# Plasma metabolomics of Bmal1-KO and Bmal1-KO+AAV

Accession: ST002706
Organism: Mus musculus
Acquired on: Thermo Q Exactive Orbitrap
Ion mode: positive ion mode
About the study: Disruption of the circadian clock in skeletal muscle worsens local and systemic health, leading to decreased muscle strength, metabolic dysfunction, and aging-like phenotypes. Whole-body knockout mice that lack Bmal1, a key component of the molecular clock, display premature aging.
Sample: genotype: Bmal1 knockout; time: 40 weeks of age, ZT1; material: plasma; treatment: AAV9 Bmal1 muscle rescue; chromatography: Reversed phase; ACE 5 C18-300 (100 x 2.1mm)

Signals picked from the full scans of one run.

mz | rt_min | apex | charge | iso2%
188.067 | 6.31 | 1.5e7 | 1 | -
166.086 | 6.31 | 6.8e8 | 1 | -
120.081 | 6.31 | 1.8e8 | 1 | -
172.106 | 6.31 | 4.8e7 | 1 | -
126.101 | 6.31 | 1.0e7 | 1 | -
149.059 | 6.31 | 9.4e6 | 1 | -
103.054 | 6.31 | 3.4e6 | 1 | -
167.084 | 6.31 | 2.6e6 | - | -
171.102 | 6.31 | 1.9e6 | - | -
83.061 | 6.31 | 1.3e6 | - | -
131.049 | 6.32 | 4.5e6 | 1 | -
107.049 | 6.32 | 1.5e6 | - | -
210.049 | 6.32 | 1.2e6 | - | -
168.091 | 6.32 | 3.7e6 | 1 | -
267.133 | 6.34 | 1.6e6 | 1 | -
108.081 | 6.39 | 1.2e6 | 1 | -
209.091 | 6.54 | 5.2e6 | 1 | -
245.149 | 6.67 | 2.2e6 | 1 | 1
140.068 | 6.68 | 1.7e6 | 1 | -
220.117 | 6.69 | 8.1e6 | 1 | 1
127.050 | 6.69 | 5.2e6 | 1 | 1
242.099 | 6.69 | 1.3e6 | - | -
265.079 | 6.69 | 1.2e6 | 1 | -
217.104 | 6.70 | 1.7e6 | 1 | -
195.122 | 6.70 | 1.5e6 | 1 | 1
240.180 | 6.70 | 1.3e6 | 1 | 1
218.138 | 6.73 | 1.3e7 | 1 | 1
250.093 | 6.76 | 1.5e6 | 1 | -
160.096 | 7.13 | 3.8e6 | 1 | 1
219.043 | 7.16 | 4.9e6 | 1 | 4
239.148 | 7.18 | 1.6e6 | 1 | 2
114.091 | 7.19 | 4.3e6 | 1 | -
261.144 | 7.30 | 1.1e6 | 1 | 2
279.133 | 7.38 | 1.4e6 | 1 | 2
111.020 | 7.39 | 2.2e6 | - | -
99.513 | 7.39 | 2.2e6 | - | -
98.512 | 7.39 | 1.5e6 | - | -
99.513 | 7.41 | 1.8e6 | - | -
111.020 | 7.41 | 1.7e6 | - | -
160.096 | 7.45 | 2.7e6 | 1 | 1
232.154 | 7.48 | 8.2e6 | 1 | 1
253.117 | 7.48 | 1.6e6 | 1 | 1
261.144 | 7.48 | 5.4e6 | 1 | 1
111.020 | 7.49 | 1.2e6 | - | -
232.154 | 7.57 | 3.3e7 | 1 | 1
90.526 | 7.64 | 2.1e6 | - | -
132.044 | 7.64 | 3.6e6 | 1 | -
140.068 | 7.76 | 1.8e6 | - | -
83.061 | 7.77 | 1.8e6 | - | -
115.075 | 7.77 | 1.2e6 | 1 | -
246.071 | 7.77 | 1.9e6 | 1 | 8
134.093 | 7.78 | 1.3e6 | - | -
147.066 | 7.78 | 2.8e6 | 1 | -
190.083 | 7.78 | 1.8e6 | - | -
205.097 | 7.79 | 4.1e8 | 1 | -
208.115 | 7.79 | 3.1e8 | 1 | 1
191.089 | 7.79 | 1.4e8 | 1 | 1
230.097 | 7.79 | 7.1e6 | 1 | -
412.205 | 7.79 | 5.5e6 | 1 | 6
207.109 | 7.79 | 3.7e6 | - | -
162.110 | 7.79 | 3.2e6 | 1 | -
415.223 | 7.79 | 2.1e6 | 1 | 4
132.081 | 7.79 | 1.8e6 | 1 | -
117.057 | 7.79 | 1.2e6 | - | -
188.070 | 7.79 | 1.9e8 | 1 | 1
227.078 | 7.79 | 1.0e7 | - | -
159.091 | 7.79 | 4.4e6 | 1 | -
146.060 | 7.79 | 4.3e6 | - | -
130.065 | 7.79 | 2.5e6 | 1 | -
118.065 | 7.79 | 2.5e6 | - | -
144.080 | 7.79 | 2.0e6 | 1 | -
119.071 | 7.79 | 1.7e6 | - | -
147.099 | 7.79 | 1.3e6 | - | -
409.186 | 7.79 | 3.3e6 | 1 | 7
132.077 | 7.79 | 1.2e6 | - | -
118.086 | 7.80 | 5.2e6 | 1 | -
207.102 | 7.80 | 2.2e6 | - | -
83.061 | 7.80 | 2.0e6 | 1 | -
231.170 | 7.80 | 1.5e6 | 1 | -
228.082 | 7.80 | 1.2e6 | - | -
243.052 | 7.81 | 2.4e6 | 1 | 11
140.068 | 7.83 | 1.8e6 | 1 | -
190.049 | 7.86 | 1.4e6 | 1 | -
295.128 | 7.93 | 2.8e6 | 1 | 2
338.086 | 8.04 | 2.3e6 | 1 | 3
379.202 | 8.05 | 3.4e6 | 2 | -
198.106 | 8.06 | 3.7e7 | 1 | 1
99.531 | 8.07 | 1.4e6 | - | -
180.065 | 8.12 | 2.2e7 | 1 | 1
105.034 | 8.13 | 9.2e6 | 1 | -
202.047 | 8.13 | 1.8e6 | 1 | 1
160.133 | 8.14 | 7.6e6 | 1 | -
114.128 | 8.14 | 1.6e6 | 1 | -
246.169 | 8.15 | 1.6e6 | 1 | 1
176.037 | 8.17 | 1.9e6 | 1 | 4
134.060 | 8.26 | 2.8e6 | 1 | -
246.169 | 8.28 | 4.5e6 | 1 | 1
220.115 | 8.28 | 4.4e6 | 1 | 1
340.102 | 8.28 | 8.8e6 | 1 | 3
217.097 | 8.28 | 6.2e6 | 1 | 1
167.106 | 8.34 | 1.3e6 | 1 | -
90.526 | 8.42 | 2.3e6 | - | -
111.020 | 8.42 | 2.0e6 | - | -
174.112 | 8.43 | 3.2e6 | 1 | 1
99.513 | 8.43 | 1.2e6 | - | -
128.107 | 8.43 | 1.2e6 | 1 | -
194.081 | 8.47 | 2.0e7 | 1 | 1
216.063 | 8.47 | 1.5e6 | 1 | 1
186.112 | 8.51 | 1.2e6 | 1 | -
174.112 | 8.58 | 1.8e6 | 1 | -
140.068 | 8.63 | 1.5e6 | 1 | -
192.065 | 8.64 | 1.8e6 | 1 | 1
174.112 | 8.70 | 7.9e6 | 1 | 1
134.045 | 8.71 | 1.3e7 | 1 | 1
256.078 | 8.71 | 2.6e6 | 1 | 2
116.034 | 8.71 | 1.2e6 | 1 | -
178.034 | 8.71 | 1.2e6 | 1 | 1
302.123 | 8.72 | 1.7e6 | 1 | 2
134.060 | 8.91 | 1.8e6 | 1 | -
208.096 | 8.97 | 2.0e6 | 1 | 1
185.114 | 8.97 | 1.6e6 | 1 | -
163.132 | 8.97 | 3.4e6 | 1 | 1
452.736 | 9.02 | 3.8e6 | 2 | -
224.037 | 9.08 | 1.4e6 | 1 | 4
260.185 | 9.12 | 4.4e6 | 1 | 1
208.096 | 9.23 | 7.0e6 | 1 | 1
270.169 | 9.37 | 2.0e6 | 1 | 1
247.107 | 9.37 | 1.9e6 | 1 | 2
206.081 | 9.41 | 3.4e6 | 1 | 1
171.149 | 9.51 | 2.4e6 | 1 | -
131.049 | 9.55 | 7.3e6 | 1 | -
206.081 | 9.55 | 4.6e6 | 1 | 1
614.344 | 9.59 | 4.0e6 | 2 | -
200.128 | 9.78 | 2.5e6 | 1 | 1
200.128 | 9.87 | 2.8e6 | 1 | 1
146.060 | 9.91 | 3.2e6 | 1 | -
135.080 | 9.95 | 1.2e6 | 1 | -
176.070 | 10.03 | 1.7e6 | 1 | -
140.068 | 10.08 | 1.6e6 | 1 | -
349.236 | 10.09 | 1.7e6 | 1 | 3
83.061 | 10.17 | 3.1e6 | - | -
173.539 | 10.17 | 1.2e6 | 2 | -
182.081 | 10.17 | 1.3e8 | 1 | 1
165.054 | 10.17 | 1.9e7 | 1 | 1
136.075 | 10.17 | 1.1e7 | 1 | -
304.114 | 10.17 | 1.1e7 | 1 | 2
180.065 | 10.17 | 6.2e6 | 1 | -
226.070 | 10.17 | 5.0e6 | 1 | 2
123.044 | 10.17 | 2.5e6 | 1 | -
119.049 | 10.17 | 2.0e6 | 1 | -
190.086 | 10.72 | 3.8e6 | 1 | 1
347.221 | 10.80 | 6.6e6 | 1 | 3
140.068 | 10.80 | 2.1e6 | 1 | -
246.242 | 10.95 | 3.5e6 | 1 | 1
130.086 | 11.05 | 1.2e7 | 1 | -
132.102 | 11.05 | 5.8e6 | 1 | -
176.091 | 11.05 | 1.7e6 | 1 | 1
94.045 | 11.28 | 1.4e6 | - | -
163.111 | 11.31 | 4.5e6 | 1 | -
102.034 | 11.47 | 4.0e6 | - | -
158.154 | 11.49 | 5.9e6 | 1 | -
288.119 | 11.56 | 8.0e6 | 1 | 2
210.075 | 11.57 | 7.8e6 | 1 | 1
83.061 | 11.57 | 4.4e6 | 1 | -
131.049 | 11.57 | 1.6e6 | 1 | 5
103.054 | 11.57 | 1.5e6 | - | -
165.542 | 11.57 | 1.3e6 | - | -
310.101 | 11.57 | 1.2e6 | 1 | -
166.086 | 11.57 | 2.8e8 | 1 | 1
120.081 | 11.57 | 7.1e7 | 1 | -
164.070 | 11.57 | 1.2e7 | 1 | -
575.232 | 11.57 | 3.2e6 | 1 | 7
149.059 | 11.57 | 2.8e6 | 1 | -
146.060 | 11.58 | 1.7e6 | 1 | -
188.070 | 11.59 | 1.9e7 | 1 | 1
327.130 | 11.59 | 9.4e6 | 1 | 2
305.148 | 11.59 | 3.2e6 | 1 | 3
231.076 | 11.59 | 1.5e6 | 1 | -
205.096 | 11.59 | 3.8e7 | 1 | 1
249.086 | 11.59 | 3.3e7 | 1 | 1
159.091 | 11.59 | 2.9e6 | 1 | -
130.065 | 11.59 | 1.3e6 | 1 | -
94.045 | 11.67 | 1.3e6 | - | -
306.263 | 11.79 | 2.0e6 | 1 | 2
300.198 | 11.81 | 1.5e6 | 1 | 4
274.273 | 12.11 | 1.7e7 | 1 | 2
230.247 | 12.16 | 1.4e6 | 1 | 1
171.137 | 12.34 | 1.7e6 | 1 | -
140.068 | 12.53 | 1.5e6 | - | -
398.240 | 12.66 | 1.8e6 | 1 | -
393.285 | 12.66 | 1.5e7 | 1 | 3
376.258 | 12.66 | 7.8e6 | 1 | 3
468.307 | 12.70 | 2.3e6 | 1 | 4
179.106 | 12.75 | 1.6e6 | 1 | -
518.323 | 12.78 | 2.6e6 | 1 | -
542.322 | 12.80 | 1.4e6 | 1 | -
295.189 | 12.88 | 1.5e6 | 1 | 2
494.323 | 12.94 | 1.0e7 | 1 | 5
104.107 | 12.94 | 2.6e6 | 1 | -
516.305 | 12.94 | 1.8e6 | 1 | -
478.292 | 12.99 | 3.3e6 | 1 | 5
502.291 | 13.02 | 4.7e6 | 1 | 6
526.291 | 13.03 | 6.1e6 | 1 | 6
104.107 | 13.09 | 1.6e6 | 1 | -
542.320 | 13.10 | 3.5e6 | 1 | -
111.039 | 13.10 | 1.3e6 | - | -
520.338 | 13.12 | 5.9e7 | 1 | 6
279.646 | 13.12 | 1.5e6 | 2 | -
544.338 | 13.13 | 2.2e7 | 1 | 6
568.338 | 13.13 | 1.2e7 | 1 | 7
526.291 | 13.15 | 8.3e6 | 1 | 6
478.292 | 13.15 | 9.1e6 | 1 | 5
502.292 | 13.15 | 9.1e6 | 1 | 5
83.061 | 13.16 | 6.8e6 | 1 | -
482.323 | 13.20 | 1.9e6 | 1 | 5
104.107 | 13.21 | 2.1e6 | 1 | -
590.320 | 13.22 | 2.0e6 | 1 | 7
568.338 | 13.23 | 3.7e7 | 1 | 7
544.338 | 13.25 | 6.8e7 | 1 | 6
566.320 | 13.25 | 1.5e6 | 1 | -
520.338 | 13.27 | 2.0e8 | 1 | 5
542.320 | 13.27 | 4.9e6 | 1 | -
279.646 | 13.27 | 2.6e6 | 2 | -
302.304 | 13.32 | 1.8e6 | 1 | 2
183.080 | 13.32 | 1.7e6 | 1 | -
199.169 | 13.36 | 1.3e6 | 1 | -
104.107 | 13.39 | 2.5e6 | - | -
118.086 | 13.39 | 3.3e6 | 1 | -
102.034 | 13.44 | 2.4e6 | - | -
546.354 | 13.48 | 1.8e6 | 1 | 6
195.101 | 13.52 | 2.4e7 | 1 | 1
167.070 | 13.52 | 3.2e6 | 1 | 1
518.320 | 13.53 | 3.7e6 | 1 | -
496.338 | 13.54 | 3.3e7 | 1 | 5
454.291 | 13.56 | 4.6e6 | 1 | 4
546.354 | 13.61 | 7.4e6 | 1 | 6
568.336 | 13.62 | 1.4e6 | 1 | -
199.169 | 13.71 | 1.2e6 | 1 | -
570.353 | 13.72 | 1.2e6 | 1 | -
496.338 | 13.72 | 2.3e8 | 1 | 5
991.670 | 13.72 | 1.3e7 | 1 | 17
518.320 | 13.72 | 5.5e6 | 1 | -
522.353 | 13.75 | 8.3e6 | 1 | 5
480.308 | 13.75 | 1.9e6 | 1 | 5
104.107 | 13.83 | 2.0e6 | 1 | -
545.339 | 13.90 | 1.2e6 | - | -
522.354 | 13.90 | 6.4e7 | 1 | -
524.360 | 13.92 | 3.5e6 | - | -
544.335 | 13.93 | 4.0e6 | - | -
204.138 | 13.95 | 1.2e6 | 1 | -
104.107 | 13.99 | 2.1e6 | 1 | -
482.359 | 13.99 | 1.2e6 | 1 | 5
221.153 | 14.03 | 5.3e6 | 1 | 1
165.091 | 14.03 | 2.0e6 | 1 | -
238.179 | 14.03 | 1.6e6 | 1 | 2
243.135 | 14.03 | 1.7e6 | 1 | 1
303.231 | 14.03 | 1.1e6 | 1 | 2
548.369 | 14.18 | 3.5e6 | 1 | 6
510.354 | 14.28 | 4.0e6 | 1 | 5
294.205 | 14.30 | 1.3e6 | 1 | 2
235.168 | 14.31 | 2.0e6 | 1 | 1
118.086 | 14.55 | 3.4e6 | - | -
482.323 | 14.61 | 3.3e6 | 1 | 4
524.369 | 14.67 | 9.9e6 | 1 | 5
546.351 | 14.67 | 1.6e6 | 1 | 6
369.350 | 14.78 | 6.4e6 | - | -
786.598 | 14.79 | 3.4e6 | 1 | 14
370.354 | 14.79 | 1.9e6 | 1 | -
104.107 | 14.81 | 1.7e6 | 1 | -
313.142 | 14.81 | 2.0e6 | 1 | 3
279.158 | 14.82 | 4.5e6 | 1 | 2
149.023 | 14.82 | 3.6e6 | 1 | -
424.340 | 14.82 | 1.6e6 | 1 | 4
482.404 | 14.82 | 1.3e6 | 1 | 5
546.351 | 14.82 | 4.2e6 | 1 | -
205.085 | 14.82 | 2.3e6 | 1 | -
524.370 | 14.85 | 1.0e8 | 1 | -
310.161 | 14.85 | 2.1e6 | 2 | -
526.375 | 14.86 | 5.6e6 | - | -
438.378 | 14.87 | 1.7e6 | - | -
550.385 | 14.95 | 4.8e6 | 1 | 6
104.107 | 14.98 | 2.0e6 | 1 | -
394.351 | 14.98 | 1.8e6 | - | -
350.325 | 15.05 | 1.2e6 | 1 | -
110.020 | 15.08 | 7.6e6 | - | -
98.512 | 15.09 | 2.8e6 | - | -
199.169 | 15.15 | 1.3e6 | 1 | -
355.283 | 15.23 | 9.0e6 | 1 | 3
337.272 | 15.23 | 2.7e6 | 1 | -
263.236 | 15.24 | 2.8e6 | 1 | 2
355.283 | 15.39 | 1.5e6 | 1 | 3
538.385 | 15.50 | 1.4e6 | 1 | -
703.573 | 15.59 | 2.2e6 | - | -
343.285 | 15.70 | 1.6e6 | - | -
400.341 | 15.71 | 1.4e6 | 1 | 4
784.582 | 15.82 | 2.6e6 | 1 | -
329.246 | 15.84 | 2.6e6 | - | -
426.356 | 15.89 | 1.6e6 | - | -
357.299 | 16.05 | 4.3e6 | 1 | -
339.288 | 16.05 | 1.4e6 | 1 | 3
758.567 | 16.07 | 1.1e7 | 1 | -
305.246 | 16.07 | 1.8e6 | 1 | 2
315.252 | 16.13 | 1.4e6 | 1 | 3
552.401 | 16.27 | 2.1e6 | - | -
281.246 | 16.32 | 1.5e6 | 1 | -
780.549 | 16.33 | 3.8e6 | 1 | -
810.598 | 16.33 | 2.3e6 | - | -
434.228 | 16.48 | 4.1e6 | 1 | 5
226.179 | 16.81 | 1.6e6 | 1 | -
228.195 | 16.81 | 2.1e6 | 1 | 1
83.061 | 16.82 | 9.3e6 | 1 | -
338.340 | 16.83 | 8.5e6 | - | -
339.344 | 16.85 | 2.1e6 | - | -
111.020 | 16.98 | 3.2e6 | - | -
112.018 | 16.98 | 1.3e6 | - | -
760.578 | 16.99 | 2.7e6 | 1 | -
118.086 | 16.99 | 4.3e6 | 1 | -
228.195 | 17.00 | 1.9e6 | 1 | -
140.081 | 17.02 | 9.6e6 | 1 | -
113.071 | 17.02 | 6.8e6 | 1 | -
98.071 | 17.02 | 1.2e6 | 1 | -
163.097 | 17.02 | 2.3e6 | 1 | -
139.074 | 17.03 | 3.0e6 | - | -
99.055 | 17.03 | 9.3e6 | - | -
85.040 | 17.03 | 7.7e6 | 1 | -
81.045 | 17.03 | 4.9e6 | - | -
72.069 | 17.03 | 2.7e6 | 1 | -
124.086 | 17.03 | 1.9e8 | 1 | -
100.063 | 17.03 | 1.6e7 | 1 | -
179.092 | 17.03 | 7.7e6 | 1 | -
112.051 | 17.03 | 3.6e6 | 1 | -
125.084 | 17.03 | 1.8e6 | 1 | -
197.103 | 17.03 | 1.8e6 | - | -
84.056 | 17.05 | 2.2e6 | 1 | -
123.079 | 17.06 | 7.1e7 | - | -
82.053 | 17.06 | 1.6e7 | 1 | -
